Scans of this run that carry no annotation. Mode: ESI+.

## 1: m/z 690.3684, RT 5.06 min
173.0230 10
174.8978 8
215.0776 11
233.0726 9
295.1826 11
301.0177 7
350.8633 11
355.8147 10
356.8955 7
360.1403 12
374.9350 8
396.2714 7
443.8972 9
499.0762 7
502.7603 12
531.3547 7
544.7088 6
559.1591 8
566.3559 7
585.3809 7
588.4256 22
589.4523 13
593.3882 100
593.6881 12
594.3895 51
594.5070 10
595.3860 10
595.4720 7
596.3601 7
596.9866 7
598.4252 12
602.6198 8
610.3732 10
657.3149 11
666.9526 10
673.3459 9

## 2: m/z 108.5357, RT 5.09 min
87.0067 42
88.5057 27
89.5073 35
97.5105 28
98.5135 100

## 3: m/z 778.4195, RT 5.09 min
157.0924 15
220.1215 22
252.1969 12
276.9173 22
277.0992 18
290.1762 20
327.1224 15
331.2235 22
396.2397 21
409.9337 12
442.8256 16
446.9601 14
461.0272 17
505.1569 22
506.9995 22
579.3503 12
615.0745 18
637.3311 14
674.3405 15
676.4758 17
678.4716 14
679.4704 15
681.2708 12
681.4399 100
681.4940 17
681.5303 16
682.4399 36
683.4779 12
684.4606 16
684.6426 12
685.4700 17
697.4202 16
698.4023 16
714.8638 13
750.6371 12
760.4349 18

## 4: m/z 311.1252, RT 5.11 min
142.1656 16
142.9372 26
149.0961 16
171.1738 18
208.0969 31
255.0874 23
255.1224 29
267.1528 22
276.1931 25
309.1952 21
311.1239 100

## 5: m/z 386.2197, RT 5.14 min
107.0717 44
108.0736 18
133.0849 24
151.0906 23
154.9319 15
169.0139 21
172.9678 16
186.8445 19
187.0293 31
193.0807 19
199.1722 26
201.9765 27
218.9900 25
225.1192 18
230.0316 19
241.1471 22
247.2283 55
248.2267 23
249.2312 19
251.7894 21
265.0866 17
285.1653 25
291.2534 100
292.2516 21
292.3234 25
305.1149 41
307.1498 23
309.0935 15
323.1215 21
327.1875 19
328.1860 29
341.1311 44
341.1745 24
359.1255 19
361.1326 18
384.2106 30

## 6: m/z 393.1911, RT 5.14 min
106.9924 21
129.0542 20
167.0309 27
179.0816 23
204.0584 20
205.1162 25
313.2343 100
314.2475 38
317.8117 13
342.1295 21
378.1247 23
383.3732 3
393.1857 38

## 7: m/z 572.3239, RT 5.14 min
107.0726 6
119.0413 6
120.9570 31
125.1010 4
181.1119 7
190.9512 6
245.9654 6
285.2898 5
286.2204 8
286.8093 9
288.7383 8
288.9512 3
289.1435 100
289.2858 2
289.7120 3
289.8643 4
290.1443 16
291.1497 9
307.1682 15
308.3705 5
308.9188 3
310.1605 6
322.1038 4
330.1637 4
341.1373 5
514.2313 6

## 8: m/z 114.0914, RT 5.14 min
96.0806 12
114.0904 100

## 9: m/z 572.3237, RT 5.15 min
79.0754 9
86.0521 5
120.9573 23
138.9666 12
161.9507 3
174.9869 8
188.0967 5
240.2314 8
242.9782 7
284.7827 3
285.2357 4
285.2926 11
285.9211 5
286.1968 5
286.2809 4
286.7352 3
288.0867 4
289.0052 9
289.1447 100
289.2182 4
289.8542 4
289.9523 5
290.1470 28
290.3248 4
291.1370 18
292.1399 5
292.1739 5
292.8267 6
306.1611 7
307.1516 7
330.1854 7
341.1337 6
345.1145 3
489.3393 5
509.3066 8
528.3381 7

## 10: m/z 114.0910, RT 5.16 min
97.0672 16
114.0927 100

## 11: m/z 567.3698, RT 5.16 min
114.0941 15
240.2342 10
243.1735 9
284.1882 100
285.0008 7
285.2124 10
285.8908 9
286.1733 10
299.2366 10
301.1104 5
301.2104 10
301.2932 12
302.1911 3
302.2850 10
403.2266 9
411.2462 8
487.3448 14
509.3156 14
565.3146 9

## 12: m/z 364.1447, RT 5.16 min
136.9220 100
154.9311 17
155.0630 23
155.9655 5
156.9234 20
164.0752 15
172.9398 34
173.1561 11
186.9478 9
190.9539 19
196.9675 23
208.9623 30
239.1723 8
241.1533 22
243.7722 14
256.1265 15
261.1717 27
271.0267 23
285.2794 17
305.1358 19
323.1220 14
341.1299 41
341.1731 14
341.2916 14
342.1405 18
346.1346 16
359.1381 56
360.0492 7
360.1284 17
360.1548 18
361.1515 14
364.1441 11

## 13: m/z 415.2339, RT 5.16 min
89.0589 36
98.0588 33
119.9933 19
133.0877 65
141.1622 25
151.0565 33
177.1130 36
189.9142 16
195.1275 18
257.0691 26
274.2436 23
281.1375 57
286.1632 15
335.2794 100
335.8448 12
336.2870 55
337.2745 11

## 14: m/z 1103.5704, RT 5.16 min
190.9547 27
254.9284 15
270.9110 28
288.9220 14
323.1178 40
324.1300 13
325.1079 13
326.2739 13
327.1183 15
341.1310 100
341.1667 28
342.1203 20
359.1412 55
368.9457 18
377.1436 20
378.1497 20
439.0962 34
442.7496 14
491.3183 16
509.3292 25
528.3182 19
589.2759 23
590.2742 15
591.3304 14
607.2975 19
608.2949 20
669.2161 14
687.2589 16
757.4673 37
759.4512 21
775.4700 16
775.5734 15
838.4305 15
855.4119 20
857.4199 16
1059.0569 13

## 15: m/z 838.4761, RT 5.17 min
120.9562 46
122.9534 13
154.9343 13
190.9600 14
239.1477 8
289.1445 100
289.7188 8
291.1339 12
306.1673 24
307.1671 13
309.1460 9
311.1283 15
324.1256 15
346.3158 9
347.9233 12
359.1398 35
360.1451 21
378.1556 13
420.9830 10
491.2894 10
526.2565 16
527.3013 10
555.2491 9
555.3062 21
573.3204 11
573.4311 9
607.2978 10
658.5734 15
677.4850 12
679.4859 9
697.5450 10
738.4524 11
760.5763 10
775.4682 9
808.0009 11
836.0228 14

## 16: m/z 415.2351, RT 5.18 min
117.0928 17
124.9632 18
134.0936 5
177.1103 16
185.1879 17
195.1248 29
196.1341 11
236.2146 18
253.2173 15
273.2470 21
283.2582 14
335.2797 100
336.2836 7
336.7162 5
337.2906 17

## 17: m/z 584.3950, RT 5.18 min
91.0371 10
158.0055 7
208.9637 14
283.9144 9
284.1909 100
284.7894 6
285.1915 23
286.1865 11
289.1472 9
302.2188 6
302.7616 9
313.1155 7
323.1251 9
358.2897 13
505.3304 10

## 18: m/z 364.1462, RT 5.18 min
136.9208 100
154.9348 43
164.9294 34
165.0699 35
172.9392 43
190.9486 38
190.9842 27
191.1298 32
197.9228 52
198.9338 30
201.0564 26
205.0849 32
250.9226 23
261.1846 68
263.1642 40
323.1127 55
341.1315 37
341.2328 37
343.1320 46
346.2603 19
359.1355 56
359.1708 32
360.1284 33
361.1742 15

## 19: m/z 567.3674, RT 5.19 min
123.0769 18
241.2336 26
268.0826 21
276.2258 9
284.1867 100
285.1960 27
286.1834 19
301.2813 17
301.9596 14
302.1911 13
489.1194 2
496.2194 13
531.7985 12
563.2933 17

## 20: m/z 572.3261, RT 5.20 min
105.0905 6
120.9560 24
138.9669 6
156.0746 6
173.0801 8
190.9511 6
208.1338 4
208.9578 5
249.0396 4
284.1901 8
286.1899 5
287.8605 2
288.7314 5
289.0321 5
289.1434 100
289.6949 6
289.8100 3
289.9657 2
290.0063 2
290.1449 12
291.1432 4
292.1431 7
292.2111 2
303.9283 6
305.9939 3
306.1636 8
307.0904 6
307.1529 14
307.1830 7
308.1555 7
309.0269 3
341.1334 5
436.4885 6
468.2166 2
496.3784 3

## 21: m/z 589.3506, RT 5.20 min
111.0608 11
120.9569 50
154.9342 12
172.9502 14
174.9763 8
190.9527 23
191.9551 14
209.9129 16
226.2480 9
284.1823 11
288.9415 18
289.1428 100
290.1492 22
291.1348 10
306.1701 38
307.1565 14
307.3482 9
308.1085 10
308.1607 11
311.1028 7
323.1106 8
323.1856 12
324.1191 9
326.2485 8
341.1303 21
359.1366 10
359.1743 12
360.1508 10
375.8625 16
379.1302 9
420.1062 12
423.0860 12
451.2564 7
496.3829 9
509.3063 13
509.4230 8

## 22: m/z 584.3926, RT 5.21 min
119.1432 11
217.0935 13
277.0093 11
282.8600 7
284.1885 100
284.9368 5
285.0946 5
285.1907 21
285.8537 7
286.1813 13
287.1863 11
300.0520 5
300.1209 8
301.1136 14
301.2139 13
318.2050 15
320.1940 20
340.1354 11
341.1298 10
444.3906 15
517.3192 10

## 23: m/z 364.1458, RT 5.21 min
83.0487 32
97.0358 25
135.0090 29
136.9233 31
138.9200 36
154.9280 53
157.1220 34
160.9503 30
165.0825 25
172.9381 31
177.9420 29
190.9538 30
195.1274 33
197.1934 29
209.1676 21
250.0918 20
289.1301 22
305.1147 29
306.1052 17
323.1187 33
324.1119 25
326.1372 28
327.2476 5
341.1303 100
341.8792 10
342.1390 26
343.1345 24
358.7035 20
359.1414 50
361.1853 9
364.1497 19

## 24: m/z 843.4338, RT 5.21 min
97.1102 6
142.9391 7
169.1944 8
190.9566 7
213.1658 5
241.9658 8
268.8023 7
280.1516 6
289.1424 18
289.1808 4
290.9109 5
291.1505 15
293.1736 5
306.1678 14
308.9500 4
310.3704 7
311.1266 100
312.1292 33
312.1697 5
313.1202 6
314.1292 5
329.1309 6
331.1251 5
343.1375 5
352.1670 9
361.1475 7
363.2095 7
372.2176 5
475.3631 4
511.3587 6
577.2350 6
577.2980 7
578.2753 6
579.2820 6
593.3429 5
762.5508 8

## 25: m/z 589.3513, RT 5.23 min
120.9550 21
138.9622 7
208.9606 7
270.9088 9
284.1894 9
285.7126 8
286.1933 7
287.0987 10
287.1796 9
288.9747 4
289.1436 100
289.1808 4
289.9285 4
290.1479 11
291.1471 16
291.2026 4
292.1669 3
305.2988 4
306.1192 9
306.1658 20
307.1461 5
308.1888 7
310.1533 5
325.2547 9
341.1335 7
355.7727 5
359.1442 9
360.4225 5
365.0798 4
411.3025 7
421.0806 7
430.3383 5
439.1030 8
510.3279 8
546.1609 6
587.4160 9

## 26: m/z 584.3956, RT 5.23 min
175.0973 9
179.0708 13
209.0641 12
219.0546 9
234.9451 16
235.0091 2
254.7886 7
278.2482 11
281.7177 7
284.1873 100
284.9738 6
285.1929 24
286.1827 9
289.1403 10
301.2229 11
315.8935 9
317.1491 9
502.8529 13

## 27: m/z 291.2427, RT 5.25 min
99.0436 7
120.9547 8
123.0567 19
127.1506 6
131.0902 7
161.0614 15
163.0277 3
177.0971 6
179.0715 7
212.2352 5
217.8764 7
291.2423 100

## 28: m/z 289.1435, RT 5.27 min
113.0707 32
120.9564 90
123.0549 89
125.0588 73
161.0584 57
161.1674 11
179.0674 100
211.1506 29
245.1212 29
271.2133 52

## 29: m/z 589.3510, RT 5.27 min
113.1342 10
120.9293 8
120.9584 10
122.9578 8
155.0531 10
172.9417 10
177.1104 7
190.9548 9
208.9675 6
246.0777 11
269.0764 8
284.1897 8
286.1931 6
288.9174 10
289.1447 100
289.2318 7
290.1554 12
291.1533 10
292.0720 6
306.1713 8
307.1219 8
307.1498 7
307.1742 17
321.2303 7
341.1341 7
343.1967 7
359.1326 10
360.1473 13
379.1421 7
420.1065 6
421.0975 8
475.3418 7
509.3247 7
528.3290 6
546.3286 6
552.2272 9

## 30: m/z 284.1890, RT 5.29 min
99.1129 78
104.8746 77
117.0756 67
133.0940 89
155.1521 52
209.1591 46
240.2342 100
266.2369 59
267.2174 45

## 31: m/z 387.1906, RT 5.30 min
74.9548 3
105.0742 25
107.0870 20
136.9229 47
172.9390 8
175.0162 75
177.0230 23
190.9676 24
201.9792 19
203.1053 18
212.8206 23
227.0472 15
231.0762 14
245.1055 27
275.0785 29
285.1484 21
308.2168 11
323.1221 21
326.0153 14
330.3045 17
331.1267 92
332.1316 15
341.1321 47
342.1250 17
344.1364 13
358.7865 11
359.1405 32
363.9640 16
364.1512 33
364.6546 11
366.1595 20
368.2318 11
373.6612 15
387.1923 100

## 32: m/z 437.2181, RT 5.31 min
184.1963 12
241.1749 13
336.2930 12
337.2817 11
338.2792 13
356.2229 12
356.3918 3
357.2579 100
357.3081 10
358.2617 25
359.0237 4
359.1556 7
377.1626 16
437.2117 13

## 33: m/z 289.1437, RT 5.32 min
106.0834 17
114.1344 39
120.9555 57
122.9512 42
161.0583 64
179.0670 42
179.0869 54
199.1048 40
213.1863 31
218.1612 65
227.1850 16
229.2001 24
247.2056 54
253.1824 33
289.1447 100

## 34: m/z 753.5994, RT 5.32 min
110.0471 6
123.0548 3
156.0648 3
156.8630 4
184.1828 3
199.1161 4
219.1224 5
227.1988 19
228.2013 3
228.9504 4
244.0640 2
244.2269 100
244.2877 3
245.2314 21
246.8141 3
246.9235 2
437.2201 4
590.4316 3
605.0272 2
673.4672 4
711.9591 2
713.9540 4

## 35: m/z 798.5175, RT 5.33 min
183.1751 7
227.2030 9
229.2001 7
230.1221 12
244.2231 16
245.2332 10
250.1233 5
266.2079 100
266.2546 10
267.2131 12
267.2500 9
277.9864 3
288.2520 7
414.7814 3
436.2354 9
449.2023 5
482.2671 6
531.2805 9
532.3624 15
533.3716 13
533.4271 5
534.3620 9
536.4204 7
549.2831 6
606.6811 9
630.9371 5
635.4143 5
651.3132 7
765.2711 4
782.2535 5

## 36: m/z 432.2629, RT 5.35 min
119.0826 23
133.0918 18
195.1268 31
196.1230 18
244.2287 22
254.2465 20
298.2883 20
332.3782 9
332.9584 7
335.2790 100
335.3137 24
335.6992 6
335.8522 9
336.0453 6
336.2816 21
336.3698 5
337.2856 11
352.3148 13
353.3062 14
355.2707 6
357.2557 13
365.1599 9
369.1329 12
382.1481 15

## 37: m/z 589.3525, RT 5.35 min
120.9557 30
122.9468 9
130.9879 10
146.0531 13
168.1079 9
170.9891 11
190.9488 15
226.1824 16
256.0979 13
286.1767 9
288.9174 20
289.1448 100
290.1541 21
291.1437 13
292.0958 11
296.2283 11
306.1704 12
307.2370 9
308.1646 20
323.1252 8
325.2514 12
327.0933 12
335.2950 10
339.1136 12
341.1411 15
342.1330 12
343.1378 11
359.1370 18
377.1474 11
425.0761 12
429.2506 9
438.1228 8
509.3203 13
512.3307 12
531.1203 8
532.3672 8

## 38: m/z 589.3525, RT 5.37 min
120.9555 12
132.1440 8
136.0761 8
136.8704 9
156.9676 9
174.9711 6
190.9571 15
191.9910 7
192.9509 8
194.9415 5
284.1845 8
288.9210 5
289.1451 100
290.1419 5
290.1656 14
291.1417 8
291.1757 7
292.1603 5
305.1176 9
306.0011 10
306.1639 6
307.1602 13
308.1533 9
310.1640 5
313.2879 5
323.1143 6
331.1759 6
341.1266 16
359.1422 14
377.1588 8
457.1119 5
461.0307 4
509.3201 5
527.3378 5
528.3198 8
555.3007 4

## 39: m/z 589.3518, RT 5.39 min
85.1031 8
120.9560 14
122.0710 7
174.9343 9
174.9737 7
256.1805 9
274.8826 10
289.0525 9
289.1443 100
290.1473 16
291.1417 9
291.9020 7
305.0871 7
305.1129 9
306.1680 24
307.1637 12
309.1005 11
321.0984 10
323.1143 9
325.2620 10
327.0895 8
330.2250 8
335.2402 10
344.1364 7
359.0388 8
359.1284 10
438.1142 8
439.1093 8
440.1889 9
476.2350 8
491.3026 12
509.3290 7
527.3195 9
586.4144 9
587.3729 8
587.4162 7

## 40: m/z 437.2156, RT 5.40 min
89.0563 17
113.8967 6
130.0022 15
154.9343 18
163.0759 28
173.1665 25
186.9179 18
191.0748 17
211.1332 13
231.1009 19
233.7947 21
245.2207 14
289.0457 15
357.2603 100
357.7818 8
357.9284 3
358.1805 26
358.2604 16
359.2649 14
359.7248 5
388.2229 19

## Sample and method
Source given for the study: Homo sapiens
Acquired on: maXis
Material: personal beauty product
Method: UPLC-Q-TOF maXis positive mode
Dataset: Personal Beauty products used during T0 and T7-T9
